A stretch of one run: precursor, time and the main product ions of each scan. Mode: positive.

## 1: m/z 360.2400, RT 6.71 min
MZ <- c(99.0697, 179.1945, 197.2254, 228.2714, 252.3042, 259.3048, 268.3104, 269.2298, 276.3076, 277.2666, 278.2729, 283.2860, 285.3253, 297.3456, 300.3555, 318.3242, 325.3330, 342.3995)
intensity <- c(3.75, 4.41, 2.71, 4.14, 2.64, 2.70, 2.76, 3.19, 7.76, 22.46, 3.13, 5.08, 3.24, 24.11, 2.61, 4.60, 11.77, 100.00)

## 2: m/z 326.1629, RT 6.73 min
MZ <- c(124.0466, 139.0384, 160.1129, 212.1765, 224.1387, 225.2716, 243.2246, 252.2093, 255.2435, 263.2950, 266.2789, 270.2814, 278.3275, 281.2934, 294.3162, 308.2986, 309.2972, 311.3029)
intensity <- c(3.83, 5.56, 3.65, 3.89, 11.88, 8.69, 81.98, 17.68, 4.32, 4.65, 8.43, 4.25, 4.26, 37.32, 5.41, 100.00, 34.26, 7.16)

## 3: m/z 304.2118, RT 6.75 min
MZ <- c(99.0803, 113.0597, 114.9921, 121.1013, 125.0963, 127.0752, 139.1117, 149.0601, 150.0628, 160.0970, 164.1066, 179.1060, 211.1328, 220.1074, 221.1282, 244.1364, 286.1507, 286.1804)
intensity <- c(27.77, 96.32, 13.26, 28.04, 17.26, 14.43, 24.13, 29.89, 12.87, 21.37, 13.28, 15.24, 100.00, 18.86, 17.38, 12.80, 10.50, 56.94)

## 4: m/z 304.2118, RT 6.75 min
MZ <- c(123.1664, 125.1603, 135.1554, 139.0774, 160.0318, 160.8938, 164.0155, 204.2092, 206.0993, 215.1479, 221.2454, 237.2986, 238.1053, 248.2870, 269.2997, 273.2573, 286.3559, 288.2852)
intensity <- c(16.67, 6.09, 7.05, 12.12, 6.65, 6.48, 11.52, 5.24, 5.00, 6.04, 4.64, 35.84, 7.24, 9.92, 37.65, 4.66, 100.00, 5.18)

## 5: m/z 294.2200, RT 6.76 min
MZ <- c(109.1333, 139.0894, 148.1802, 180.0812, 200.0972, 206.2085, 209.2509, 210.2369, 234.2378, 235.2448, 238.2858, 248.2560, 258.2633, 262.2244, 266.2637, 276.2495, 277.2615, 279.3120)
intensity <- c(3.07, 2.73, 3.45, 4.97, 3.00, 3.74, 10.11, 20.91, 4.17, 3.96, 2.71, 5.40, 26.95, 9.88, 9.54, 100.00, 18.10, 4.49)

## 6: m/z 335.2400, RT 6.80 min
MZ <- c(181.0780, 183.2351, 195.2208, 221.2656, 233.0700, 249.2282, 250.1508, 251.2004, 275.2781, 276.3355, 277.2527, 289.3498, 293.2682, 297.3252, 303.2871, 307.3817, 317.3002, 318.3538)
intensity <- c(8.10, 4.25, 4.31, 5.49, 7.51, 4.32, 4.29, 24.67, 9.64, 4.14, 35.55, 8.12, 9.44, 5.78, 9.32, 8.41, 100.00, 12.41)

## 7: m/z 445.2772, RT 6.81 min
MZ <- c(197.2191, 239.2730, 255.2608, 295.3190, 296.3174, 297.3195, 329.2703, 341.1559, 357.3124, 371.3082, 377.4254, 381.4323, 382.4221, 385.3631, 413.3213, 415.4885, 427.4408, 429.2517)
intensity <- c(5.10, 10.67, 14.92, 16.10, 8.06, 6.41, 22.66, 4.61, 7.90, 10.25, 31.84, 5.16, 9.67, 9.70, 24.38, 5.40, 37.35, 100.00)

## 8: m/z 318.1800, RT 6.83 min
MZ <- c(97.1192, 99.1269, 113.1185, 153.1752, 158.9677, 163.1608, 171.1539, 172.0807, 218.9260, 243.3075, 258.3016, 272.3412, 273.3191, 286.3097, 293.9384, 299.3209, 300.3376, 301.2913)
intensity <- c(10.43, 7.38, 21.21, 8.74, 3.21, 3.44, 100.00, 4.88, 3.14, 3.52, 8.35, 4.73, 9.97, 4.13, 3.05, 12.40, 55.43, 46.68)

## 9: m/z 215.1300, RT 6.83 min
MZ <- c(95.0195, 97.1303, 111.1307, 123.1509, 127.1473, 129.0112, 141.1419, 145.1806, 157.1792, 158.1574, 169.1337, 171.1547, 173.1861, 179.2170, 185.1675, 187.1492, 197.2218, 198.1819)
intensity <- c(8.71, 53.08, 8.64, 30.25, 4.91, 6.84, 4.53, 5.87, 14.65, 4.74, 5.22, 5.38, 23.44, 12.16, 5.83, 28.86, 100.00, 8.89)

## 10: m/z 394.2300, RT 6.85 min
MZ <- c(234.1236, 235.1080, 275.1751, 277.1772, 291.1942, 292.1655, 308.1967, 310.1759, 318.1813, 323.2184, 324.2220, 331.2382, 348.2278, 349.2313, 360.2272, 376.1819, 376.2201, 394.2317)
intensity <- c(4.89, 3.20, 11.65, 2.78, 33.03, 7.53, 56.15, 20.30, 100.00, 15.14, 5.04, 11.16, 20.61, 94.97, 2.84, 11.98, 14.51, 34.28)

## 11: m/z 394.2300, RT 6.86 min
MZ <- c(292.2276, 308.3007, 318.2639, 319.0986, 323.3034, 331.3402, 348.3133, 349.3325, 376.3268, 377.3768)
intensity <- c(4.18, 14.88, 100.00, 4.13, 4.54, 2.98, 24.10, 28.05, 21.37, 3.08)

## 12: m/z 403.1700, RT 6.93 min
MZ <- c(169.1555, 265.1510, 266.2759, 267.2605, 283.1606, 329.3076, 340.2586, 345.2834, 347.3988, 356.2310, 357.3947, 358.3607, 361.4194, 367.4221, 371.4153, 384.4600, 385.3636, 386.3324)
intensity <- c(7.10, 9.85, 9.11, 13.07, 15.72, 9.15, 8.66, 9.08, 5.99, 5.67, 23.61, 26.07, 5.61, 5.85, 11.00, 17.37, 100.00, 46.98)

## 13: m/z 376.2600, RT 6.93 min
MZ <- c(99.1264, 113.0792, 191.1630, 209.1974, 274.2988, 277.2553, 278.0299, 293.3082, 295.2746, 313.2892, 325.3799, 331.4032, 334.2031, 340.2651, 341.3436, 357.3351, 358.3336, 359.2808)
intensity <- c(9.19, 8.39, 13.13, 89.90, 9.31, 76.07, 8.12, 13.94, 31.69, 44.72, 9.20, 16.75, 8.44, 18.64, 18.69, 8.73, 100.00, 64.43)

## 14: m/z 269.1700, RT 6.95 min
MZ <- c(123.1167, 123.9010, 143.0023, 153.1062, 181.1988, 183.1970, 211.2091, 213.1828, 213.8380, 220.2436, 233.2850, 234.1831, 239.2747, 252.2660)
intensity <- c(67.29, 9.82, 8.58, 15.06, 13.75, 14.65, 55.91, 46.90, 10.91, 10.13, 100.00, 13.50, 12.30, 66.50)

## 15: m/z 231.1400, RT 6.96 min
MZ <- c(93.0680, 113.1208, 125.0862, 135.0608, 135.8833, 149.1227, 157.2024, 173.1994, 174.1708, 175.1858, 176.1737, 187.2069, 188.0538, 189.2004, 189.9331, 213.2514, 214.1534)
intensity <- c(2.77, 4.75, 2.02, 49.41, 5.04, 30.22, 2.53, 29.03, 2.38, 100.00, 4.22, 52.88, 3.78, 68.60, 4.03, 50.78, 8.28)

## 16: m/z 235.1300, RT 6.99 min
MZ <- c(85.1044, 113.1181, 123.1214, 135.1400, 159.1661, 161.1173, 175.1642, 177.2229, 179.2273, 217.1658, 217.9633)
intensity <- c(4.73, 100.00, 3.27, 4.98, 2.01, 3.83, 7.28, 6.32, 4.94, 63.33, 9.09)

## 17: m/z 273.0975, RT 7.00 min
MZ <- c(115.1438, 123.1597, 149.1736, 151.1622, 187.1849, 199.2451, 203.1462, 211.2465, 213.1584, 214.2450, 217.2465, 231.2263, 241.2858, 245.2159, 254.2173, 255.2618, 256.1668)
intensity <- c(3.31, 2.57, 4.29, 3.69, 4.48, 3.90, 13.10, 2.33, 100.00, 5.39, 6.03, 14.14, 2.18, 14.73, 2.70, 60.11, 9.09)

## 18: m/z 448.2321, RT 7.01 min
MZ <- c(123.1628, 171.1087, 265.1286, 267.2760, 283.1971, 385.2922, 387.3558, 390.4807, 401.2996, 402.4033, 403.3023, 430.3786, 431.3865, 432.2896)
intensity <- c(2.92, 2.03, 2.96, 2.40, 100.00, 10.81, 2.26, 2.00, 2.71, 23.66, 61.13, 11.36, 4.14, 4.09)

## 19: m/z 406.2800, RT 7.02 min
MZ <- c(97.0665, 99.1080, 157.0379, 206.2209, 233.2473, 304.3598, 306.3592, 316.3831, 322.3516, 346.3980, 347.3330, 360.3977, 361.3881, 371.4370, 387.4688, 388.4283, 389.3921)
intensity <- c(2.03, 2.90, 3.07, 5.58, 4.14, 100.00, 9.66, 2.79, 4.54, 3.25, 4.09, 67.68, 78.32, 2.61, 6.80, 50.54, 29.22)

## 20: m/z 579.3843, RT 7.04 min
MZ <- c(171.2030, 181.1801, 215.1741, 239.1456, 255.2303, 273.1554, 408.3298, 445.4720, 485.3898, 502.5763, 503.4614, 519.4588, 520.5988, 521.4735, 547.4747, 560.6595, 561.5543, 562.4798)
intensity <- c(14.29, 9.36, 20.54, 9.53, 13.17, 18.38, 9.92, 7.50, 16.27, 13.53, 100.00, 14.06, 10.71, 75.49, 44.53, 7.75, 28.03, 8.99)

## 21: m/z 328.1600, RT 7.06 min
MZ <- c(121.1601, 140.0956, 181.2336, 188.0935, 195.7759, 200.2142, 221.2267, 245.2448, 246.0529, 251.2378, 256.2953, 256.9723, 269.3146, 283.2595, 296.1234, 310.3420, 311.3066)
intensity <- c(2.02, 3.24, 2.54, 2.69, 3.19, 2.01, 2.91, 31.05, 5.13, 2.71, 4.71, 2.34, 3.17, 100.00, 9.45, 59.58, 43.95)

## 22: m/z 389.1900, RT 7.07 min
MZ <- c(105.1387, 106.1213, 107.0607, 127.0458, 128.0681, 129.1362, 264.2286, 265.2207, 266.1962, 281.2011, 282.2277, 283.2402, 329.3666, 333.3510, 344.3791, 370.4084, 371.3738, 372.3412)
intensity <- c(100.00, 42.36, 12.65, 15.64, 8.43, 6.39, 14.28, 15.16, 5.89, 8.18, 27.19, 49.59, 6.47, 79.10, 9.37, 13.75, 42.28, 7.08)

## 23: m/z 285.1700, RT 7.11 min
MZ <- c(140.1855, 141.1254, 167.1389, 172.1889, 183.1474, 185.1886, 209.2321, 210.2509, 225.2610, 227.2562, 229.2086, 239.2481, 243.2406, 249.2670, 251.2871, 266.3109, 267.2572, 268.2390)
intensity <- c(5.70, 4.53, 13.92, 7.12, 7.26, 4.38, 17.19, 17.61, 18.53, 6.74, 9.38, 13.95, 11.71, 11.66, 5.20, 22.17, 100.00, 20.34)

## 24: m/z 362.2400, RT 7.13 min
MZ <- c(99.1320, 113.1281, 123.1005, 169.0592, 247.2088, 248.1735, 278.0774, 279.2420, 288.2288, 291.3135, 292.2888, 293.3177, 299.2235, 304.3747, 330.3080, 343.3493, 344.3492, 345.2694)
intensity <- c(15.56, 8.20, 16.28, 9.53, 25.79, 10.99, 10.85, 33.51, 10.56, 12.80, 31.38, 8.31, 10.73, 14.26, 10.71, 11.50, 100.00, 57.51)

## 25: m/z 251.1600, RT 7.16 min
MZ <- c(113.0981, 123.1321, 147.1465, 149.1573, 151.1582, 159.1843, 163.1567, 167.2002, 175.1825, 177.2187, 187.2372, 189.1885, 191.2202, 193.2298, 195.1887, 209.1921, 223.2577, 233.2676)
intensity <- c(7.81, 55.13, 3.14, 3.66, 2.89, 5.79, 2.90, 3.79, 7.53, 2.86, 12.41, 3.77, 19.23, 8.00, 9.17, 7.70, 3.83, 100.00)

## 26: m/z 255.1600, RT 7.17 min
MZ <- c(109.1481, 113.0956, 121.1219, 123.0794, 131.0710, 135.1404, 154.1995, 155.1901, 167.2091, 179.1166, 180.1961, 181.1334, 191.1588, 199.1795, 213.2401, 219.2730, 220.2718, 225.2870)
intensity <- c(24.50, 20.36, 12.60, 56.25, 15.52, 8.53, 43.90, 16.74, 28.98, 23.61, 12.16, 20.70, 28.08, 18.29, 18.08, 100.00, 16.16, 8.75)

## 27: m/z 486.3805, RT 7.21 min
MZ <- c(153.1926, 302.3138, 369.3282, 385.4755, 387.3166, 388.2287, 411.3836, 412.4753, 423.3934, 425.4463, 426.4090, 428.4249, 441.4120, 451.3393, 454.5347, 467.5153, 468.4727, 469.5090)
intensity <- c(14.54, 6.41, 9.85, 5.22, 100.00, 5.16, 6.90, 6.10, 15.37, 12.96, 12.08, 84.03, 9.93, 6.18, 5.44, 8.01, 45.65, 19.26)

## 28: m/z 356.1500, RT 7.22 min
MZ <- c(256.1928, 271.1042, 272.0982, 273.0826, 282.0818, 338.1443)
intensity <- c(14.13, 17.88, 100.00, 25.59, 38.77, 62.94)

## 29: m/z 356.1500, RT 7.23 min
MZ <- c(155.1989, 171.1558, 181.2023, 183.2245, 253.1718, 254.3206, 268.3007, 273.2284, 282.3255, 293.2872, 297.3698, 298.2697, 299.3385, 300.2530, 311.3878, 321.3167, 338.4162, 339.3065)
intensity <- c(5.15, 6.13, 5.43, 9.16, 13.33, 6.24, 6.41, 6.04, 9.18, 73.58, 6.89, 6.39, 6.60, 20.07, 100.00, 17.54, 79.36, 50.92)

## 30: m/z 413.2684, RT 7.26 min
MZ <- c(202.2277, 255.2502, 281.2354, 297.2907, 313.0283, 326.2789, 339.3566, 349.3316, 353.3640, 355.3320, 366.4048, 367.3801, 368.2871, 377.3738, 381.3485, 394.3892, 395.4041, 396.3674)
intensity <- c(12.23, 12.50, 8.69, 8.53, 34.79, 73.44, 7.97, 11.19, 28.34, 15.31, 9.00, 19.19, 91.89, 10.28, 18.20, 44.02, 100.00, 36.72)

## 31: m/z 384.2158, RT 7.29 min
MZ <- c(90.9910, 119.0494, 123.1172, 126.1317, 140.1075, 140.1440, 169.1338, 200.9475, 244.9135, 326.1636, 328.1611, 365.3189, 366.2279, 374.9096)
intensity <- c(26.37, 100.00, 47.09, 28.71, 33.31, 95.74, 56.92, 29.32, 26.64, 56.22, 75.80, 51.19, 51.60, 28.87)

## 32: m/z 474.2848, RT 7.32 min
MZ <- c(140.1608, 281.2613, 334.3906, 341.3913, 361.4004, 362.4003, 369.3009, 387.3252, 399.4343, 400.4308, 411.4965, 413.4552, 414.4398, 429.4424, 439.4348, 455.4941, 456.4545, 457.4237)
intensity <- c(6.37, 5.38, 7.59, 17.47, 8.56, 17.63, 5.40, 100.00, 12.57, 5.79, 5.92, 30.40, 16.06, 6.57, 7.84, 7.28, 17.68, 10.50)

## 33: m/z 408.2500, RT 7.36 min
MZ <- c(308.3493, 309.3164, 334.4036, 362.4027, 363.3599, 390.4446, 391.4389)
intensity <- c(100.00, 4.65, 4.54, 12.16, 15.15, 33.64, 25.32)

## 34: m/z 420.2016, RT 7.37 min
MZ <- c(97.0645, 101.0595, 123.1169, 137.0090, 146.1484, 163.0757, 170.9467, 214.7499, 220.1334, 291.0095, 292.2023, 318.1809, 319.1850, 366.7269, 374.2444, 375.2475, 388.2627, 402.2723)
intensity <- c(3.49, 3.13, 9.69, 2.35, 2.73, 3.05, 2.20, 2.26, 27.64, 2.48, 9.55, 14.97, 8.48, 2.55, 39.14, 100.00, 4.65, 5.35)

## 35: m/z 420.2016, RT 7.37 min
MZ <- c(220.1730, 292.2577, 318.3026, 319.2837, 330.3795, 336.3434, 357.3766, 360.3901, 361.3288, 369.3077, 374.3384, 375.3302, 384.4527, 385.3203, 388.3236, 401.4379, 402.3720, 403.3099)
intensity <- c(7.53, 10.66, 10.66, 5.70, 5.93, 7.50, 4.53, 6.29, 5.99, 5.24, 74.12, 100.00, 5.01, 5.52, 7.87, 6.95, 45.31, 70.07)

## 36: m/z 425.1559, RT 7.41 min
MZ <- c(210.2197, 216.2731, 277.3095, 278.2363, 279.2583, 289.2541, 308.2734, 309.2550, 326.2650, 351.4149, 365.3673, 379.4417, 380.3021, 389.3032, 393.3121, 406.3421, 407.3311, 408.4311)
intensity <- c(42.09, 24.44, 33.88, 70.04, 24.15, 21.52, 16.89, 43.72, 14.08, 14.49, 27.53, 29.24, 22.13, 16.60, 19.03, 29.35, 100.00, 26.39)

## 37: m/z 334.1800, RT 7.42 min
MZ <- c(250.1188, 306.1813, 334.1768)
intensity <- c(100.00, 6.37, 74.56)

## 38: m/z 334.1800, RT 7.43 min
MZ <- c(250.2842, 251.2456, 306.3233, 307.0508, 317.3498)
intensity <- c(100.00, 12.72, 15.88, 2.31, 2.82)

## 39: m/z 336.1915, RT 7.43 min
MZ <- c(106.9178, 109.1005, 137.0949, 140.1433, 149.0589, 168.0771, 169.0811, 221.1568, 252.1345, 253.1374, 260.7531, 275.3201, 279.1575, 279.1928, 305.1720, 307.2300, 309.1518, 319.1851)
intensity <- c(6.56, 10.53, 6.69, 16.56, 11.98, 15.94, 7.22, 6.32, 38.79, 94.24, 6.03, 6.06, 14.05, 100.00, 8.35, 5.91, 7.08, 41.94)

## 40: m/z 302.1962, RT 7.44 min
MZ <- c(123.1613, 136.1309, 169.2063, 178.9187, 180.1857, 181.1234, 226.2359, 229.1152, 239.1389, 244.2728, 245.2619, 256.2126, 266.1560, 267.2414, 270.2852, 284.2878, 285.3089, 287.2688)
intensity <- c(4.92, 10.57, 4.34, 5.04, 6.49, 12.00, 6.92, 5.52, 7.67, 8.23, 4.75, 19.98, 10.17, 19.09, 15.92, 100.00, 48.90, 3.98)

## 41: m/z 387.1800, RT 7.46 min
MZ <- c(97.0610, 105.1035, 109.0830, 119.1020, 127.0326, 137.1087, 145.0498, 233.1825, 245.2162, 263.2023, 265.1812, 281.1674, 369.2929)
intensity <- c(3.72, 100.00, 2.57, 7.24, 15.59, 3.46, 4.87, 4.96, 4.25, 18.30, 11.93, 49.56, 7.79)

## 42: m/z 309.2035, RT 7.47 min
MZ <- c(123.1656, 125.1606, 135.1699, 149.0944, 167.7939, 181.1980, 185.2091, 187.2110, 191.2169, 223.8724, 245.2784, 255.2520, 263.3155, 264.2934, 272.0448, 277.3066)
intensity <- c(33.74, 4.67, 5.58, 13.17, 4.93, 23.69, 7.00, 6.41, 8.91, 5.16, 8.72, 6.45, 25.64, 5.23, 4.80, 100.00)

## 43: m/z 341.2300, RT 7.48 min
MZ <- c(123.0899, 137.1402, 169.1041, 197.2401, 235.2856, 239.2383, 240.2396, 257.2495, 267.2802, 283.3235, 305.3559, 309.3640, 323.3987, 324.3714)
intensity <- c(4.32, 3.60, 5.02, 2.40, 4.58, 13.82, 10.60, 7.10, 4.14, 2.71, 29.96, 100.00, 67.09, 6.63)

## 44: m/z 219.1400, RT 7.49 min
MZ <- c(107.1189, 111.1330, 113.0995, 119.1504, 121.1381, 123.1099, 125.1138, 145.1357, 147.1927, 149.1360, 159.1864, 161.1697, 163.2140, 173.1940, 177.1766, 191.2101, 201.1741, 201.8254)
intensity <- c(10.29, 2.13, 9.17, 2.64, 2.19, 4.10, 2.38, 5.10, 2.90, 17.71, 8.06, 18.15, 16.99, 7.42, 25.44, 28.15, 100.00, 12.96)

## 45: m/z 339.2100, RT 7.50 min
MZ <- c(163.0727, 233.1507, 239.1249, 245.1507, 263.1617, 283.1480, 293.1722, 303.1950, 309.2033, 321.2053, 339.2141)
intensity <- c(14.40, 2.89, 3.13, 3.99, 100.00, 2.17, 3.90, 2.23, 5.54, 2.10, 23.65)

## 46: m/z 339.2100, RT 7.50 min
MZ <- c(221.1660, 251.3153, 263.2294, 263.8720, 265.3191, 279.1776, 281.3262, 283.2615, 293.2697, 307.2659, 309.2911, 321.2961, 322.2997)
intensity <- c(2.21, 2.99, 100.00, 6.73, 2.34, 5.06, 3.44, 5.93, 8.15, 5.24, 11.83, 38.50, 3.57)

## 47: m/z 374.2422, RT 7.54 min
MZ <- c(290.2348, 291.2350, 292.2750, 293.2374, 295.2224, 300.2563, 311.2663, 314.3450, 317.3829, 318.2637, 318.9578, 328.2408, 329.2586, 332.3031, 342.2902, 346.4000, 356.3390, 357.3188)
intensity <- c(14.43, 21.45, 35.60, 5.63, 6.68, 10.69, 21.97, 7.82, 7.11, 100.00, 5.55, 24.17, 77.73, 17.14, 5.66, 6.79, 60.82, 16.01)

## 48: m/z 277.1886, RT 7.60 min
MZ <- c(109.1012, 123.0805, 135.0807, 137.0962, 149.0235, 149.0598, 189.0913, 203.1181, 217.0860, 217.1225, 219.1383, 219.1742, 231.1380, 233.1510, 245.1511, 259.1330, 259.1665, 259.2060)
intensity <- c(3.42, 5.92, 3.20, 6.48, 19.54, 40.41, 4.18, 4.35, 15.33, 5.57, 3.18, 3.43, 6.43, 4.22, 100.00, 12.05, 3.48, 6.23)

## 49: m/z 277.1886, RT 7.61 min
MZ <- c(123.0719, 149.0979, 155.1363, 163.1688, 181.2316, 189.1380, 203.1517, 205.1423, 217.1777, 219.1993, 221.2310, 231.2428, 233.2123, 235.2338, 245.2692, 249.2248, 259.2567, 260.1581)
intensity <- c(4.78, 32.86, 7.13, 4.17, 5.33, 6.29, 16.11, 7.37, 28.69, 13.62, 9.18, 10.27, 2.85, 5.43, 59.52, 8.26, 100.00, 6.03)

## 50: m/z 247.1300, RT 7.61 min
MZ <- c(125.0598, 135.0805, 147.0806, 149.0599, 149.0963, 163.1118, 173.0963, 175.1120, 187.1119, 189.1276, 191.1070, 201.1277, 203.1433, 205.0863, 219.1383, 229.1227, 229.1588, 247.1333)
intensity <- c(5.68, 4.67, 7.93, 18.70, 3.49, 4.48, 7.00, 3.43, 2.57, 6.84, 3.98, 28.17, 3.95, 3.15, 6.08, 16.82, 8.42, 100.00)

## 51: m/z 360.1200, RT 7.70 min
MZ <- c(155.1883, 237.2899, 242.2662, 275.3299, 276.2731, 277.0912, 281.3094, 286.3387, 297.3099, 300.2571, 302.3312, 314.3370, 315.2904, 325.2306, 328.3151, 341.3395, 342.3198, 343.1995)
intensity <- c(7.85, 5.61, 8.17, 6.00, 7.01, 19.12, 14.71, 10.52, 30.17, 14.39, 8.11, 9.63, 28.87, 11.69, 13.88, 24.66, 100.00, 40.88)

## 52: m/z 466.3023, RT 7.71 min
MZ <- c(123.0318, 277.3106, 278.2709, 308.3548, 353.3853, 365.3924, 390.4113, 402.4000, 403.4187, 407.6957, 408.3780, 409.2215, 420.4593, 421.4225, 434.4413, 447.5012, 448.4460, 449.4690)
intensity <- c(3.55, 10.54, 7.52, 2.49, 3.67, 3.09, 4.10, 24.22, 31.20, 10.74, 100.00, 4.35, 3.17, 8.47, 3.12, 5.27, 18.58, 10.80)

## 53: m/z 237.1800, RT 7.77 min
MZ <- c(121.1436, 149.1374, 151.1867, 161.1737, 163.1912, 177.1882, 179.2194, 181.1946, 191.1777, 195.1490, 201.1766, 219.2192, 219.8559)
intensity <- c(2.22, 6.34, 2.61, 2.67, 2.70, 17.02, 6.77, 2.15, 6.78, 12.44, 4.90, 100.00, 12.24)

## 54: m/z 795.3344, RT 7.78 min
MZ <- c(409.3614, 511.4941, 522.7263, 556.5461, 559.6140, 610.7026, 613.4843, 655.8819, 675.5865, 678.3765, 701.4095, 721.6544, 735.5485, 743.8228, 759.5344, 760.5984, 763.6318, 777.7441)
intensity <- c(100.00, 8.61, 6.55, 6.32, 13.93, 6.67, 8.02, 8.17, 17.64, 6.82, 7.46, 10.16, 9.86, 8.44, 22.00, 12.28, 25.61, 43.97)

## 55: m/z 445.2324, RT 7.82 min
MZ <- c(217.0369, 239.2928, 253.2986, 266.2153, 341.2964, 343.3683, 345.3716, 346.4022, 354.3390, 365.0941, 371.4012, 398.7720, 400.4668, 415.4586, 427.4751, 428.5039, 429.3513, 430.2946)
intensity <- c(5.40, 20.17, 5.22, 5.69, 4.45, 6.16, 6.98, 5.88, 4.66, 7.90, 25.32, 16.67, 24.28, 14.39, 38.28, 44.58, 100.00, 11.92)

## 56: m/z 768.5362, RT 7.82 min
MZ <- c(317.2744, 339.3500, 483.4169, 506.4563, 554.8016, 577.4660, 583.5935, 591.6124, 652.6185, 656.7141, 665.7501, 681.7272, 687.6445, 688.6379, 734.3185, 741.6694, 750.1512, 751.6913)
intensity <- c(11.05, 11.83, 19.68, 22.89, 23.16, 22.25, 30.98, 11.00, 14.22, 25.07, 10.65, 21.59, 31.47, 22.51, 22.18, 30.66, 12.95, 100.00)

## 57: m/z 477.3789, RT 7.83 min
MZ <- c(337.3043, 348.3701, 364.3679, 365.3384, 376.3628, 377.3539, 378.3550, 419.3847, 432.3615, 459.4042, 460.5107)
intensity <- c(2.60, 7.08, 42.21, 15.44, 100.00, 68.90, 17.46, 4.68, 5.91, 8.75, 3.39)

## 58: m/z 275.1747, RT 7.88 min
MZ <- c(137.1206, 177.1988, 191.1803, 217.2397, 218.2581, 219.2693, 220.2418, 229.2773, 231.2683, 233.2575, 258.3065)
intensity <- c(3.96, 5.03, 4.63, 16.38, 12.00, 100.00, 4.33, 7.42, 2.93, 12.43, 3.24)

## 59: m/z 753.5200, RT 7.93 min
MZ <- c(140.0583, 148.8542, 226.0244, 302.1755, 314.6650, 331.4036, 358.2474, 366.9492, 376.2595, 377.2626, 378.2660, 467.7375, 664.1317, 683.3120, 739.0457)
intensity <- c(5.34, 5.65, 6.51, 12.67, 6.02, 5.86, 6.33, 6.42, 62.26, 100.00, 48.46, 5.80, 5.09, 6.23, 6.30)

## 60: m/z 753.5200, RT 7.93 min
MZ <- c(376.4294, 377.4080, 378.3896, 379.0034)
intensity <- c(55.76, 100.00, 53.37, 4.45)

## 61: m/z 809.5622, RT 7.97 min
MZ <- c(256.7911, 362.7236, 376.4344, 377.2958, 416.3509, 432.3312, 433.3298, 434.2942, 435.1360, 466.3071, 561.6875, 619.2601, 653.6946, 724.4760, 732.5791, 749.7609, 775.7889, 800.9849)
intensity <- c(3.61, 4.19, 21.34, 3.60, 10.75, 4.32, 22.67, 100.00, 5.26, 3.66, 3.67, 3.84, 3.66, 5.39, 3.73, 4.20, 4.12, 5.48)

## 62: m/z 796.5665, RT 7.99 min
MZ <- c(309.2543, 399.3463, 422.4534, 432.3551, 505.7178, 515.4485, 543.4733, 565.4661, 641.9576, 662.5094, 682.8031, 697.8000, 699.7524, 702.6837, 717.6896, 737.0668, 761.4966, 779.6847)
intensity <- c(23.12, 21.08, 29.49, 27.20, 24.60, 22.23, 43.12, 31.79, 27.15, 20.34, 23.16, 36.79, 27.98, 48.17, 27.88, 24.16, 76.32, 100.00)

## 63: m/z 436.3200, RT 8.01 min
MZ <- c(278.2179, 352.4042, 376.4459, 377.4259, 378.4245, 380.1160, 400.4009, 404.4443, 418.4546, 419.3590)
intensity <- c(2.41, 2.37, 24.95, 100.00, 15.64, 2.36, 2.76, 2.33, 12.31, 58.59)

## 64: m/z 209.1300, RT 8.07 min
MZ <- c(57.0450, 85.1064, 97.1345, 121.1418, 125.1566, 126.0370, 137.1000, 149.8179, 151.1643, 153.1009, 163.1983, 167.1419, 181.2101, 191.1768, 192.0869, 192.7829)
intensity <- c(68.60, 3.09, 2.63, 7.43, 28.71, 73.14, 3.41, 2.47, 16.93, 53.71, 10.41, 17.52, 26.34, 100.00, 18.04, 2.17)

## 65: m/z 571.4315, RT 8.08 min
MZ <- c(124.1474, 139.1008, 195.1261, 196.2189, 196.9365)
intensity <- c(26.71, 2.19, 11.22, 100.00, 4.64)

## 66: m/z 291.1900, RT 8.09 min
MZ <- c(137.1809, 149.1845, 191.2256, 195.2392, 203.1514, 209.1980, 213.2165, 219.2614, 235.2592, 245.2447, 246.1897, 247.3043, 255.2902, 259.3250, 263.3323, 272.3377, 273.2914, 274.3015)
intensity <- c(3.63, 11.87, 4.15, 5.16, 7.43, 54.30, 2.89, 7.39, 12.78, 23.52, 3.53, 5.99, 11.74, 3.39, 9.25, 5.68, 100.00, 34.79)

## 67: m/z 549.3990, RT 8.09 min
MZ <- c(98.0965, 156.1384, 174.1490, 376.2596)
intensity <- c(12.59, 100.00, 30.74, 7.83)

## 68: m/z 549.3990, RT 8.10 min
MZ <- c(174.2185, 174.8933, 376.4659, 531.5892, 532.2106)
intensity <- c(18.12, 2.04, 56.25, 100.00, 7.78)

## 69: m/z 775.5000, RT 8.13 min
MZ <- c(398.3838, 399.3580, 400.3451)
intensity <- c(56.10, 100.00, 60.64)

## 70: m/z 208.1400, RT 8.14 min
MZ <- c(71.0317, 107.9644, 111.1494, 124.0654, 126.1106, 144.9682, 149.1756, 151.1327, 163.1569, 165.1065, 166.0380, 173.1349, 181.0883, 190.2185)
intensity <- c(4.48, 12.78, 17.44, 5.23, 29.05, 8.67, 36.50, 7.82, 28.05, 23.24, 7.85, 4.28, 5.75, 100.00)

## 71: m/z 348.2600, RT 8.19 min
MZ <- c(100.8821, 163.1519, 209.2414, 224.0421, 264.2526, 265.2826, 285.1456, 289.3462, 292.3002, 303.7220, 306.2791, 307.1663, 313.3776, 316.1658, 320.3585, 330.3684, 331.3070)
intensity <- c(2.19, 12.29, 6.42, 3.99, 87.10, 14.98, 2.28, 3.16, 100.00, 3.47, 74.25, 2.16, 2.35, 3.74, 7.61, 91.81, 10.43)

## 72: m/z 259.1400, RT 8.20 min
MZ <- c(137.1299, 185.1602, 187.2428, 189.2038, 201.2105, 203.1385, 215.2691, 217.1809, 217.8913, 223.2021, 231.2680, 242.2588)
intensity <- c(14.25, 10.86, 2.49, 2.13, 15.66, 36.60, 9.17, 100.00, 10.91, 2.60, 10.91, 5.20)

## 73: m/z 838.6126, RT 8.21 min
MZ <- c(208.1308, 333.3144, 463.5370, 520.1315, 556.3182, 569.2557, 631.8461, 651.2019, 653.8791, 654.5312, 718.4512, 751.7766, 766.0382, 775.7611, 795.1887, 806.5786, 820.8507, 821.8044)
intensity <- c(45.73, 19.98, 67.14, 30.91, 29.81, 20.21, 64.99, 62.70, 44.17, 42.65, 24.01, 42.60, 23.13, 46.78, 26.90, 30.96, 100.00, 38.28)

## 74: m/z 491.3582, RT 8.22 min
MZ <- c(116.1552, 376.3961, 377.2121, 433.4452)
intensity <- c(29.32, 100.00, 3.13, 12.78)

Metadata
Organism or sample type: Homo sapiens
Acquired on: LTQ Orbitrap Velos
Time: 24 h
Method: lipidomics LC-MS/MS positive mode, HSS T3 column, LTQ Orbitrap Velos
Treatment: mock infection
Material: primary human airway epithelial cells
Data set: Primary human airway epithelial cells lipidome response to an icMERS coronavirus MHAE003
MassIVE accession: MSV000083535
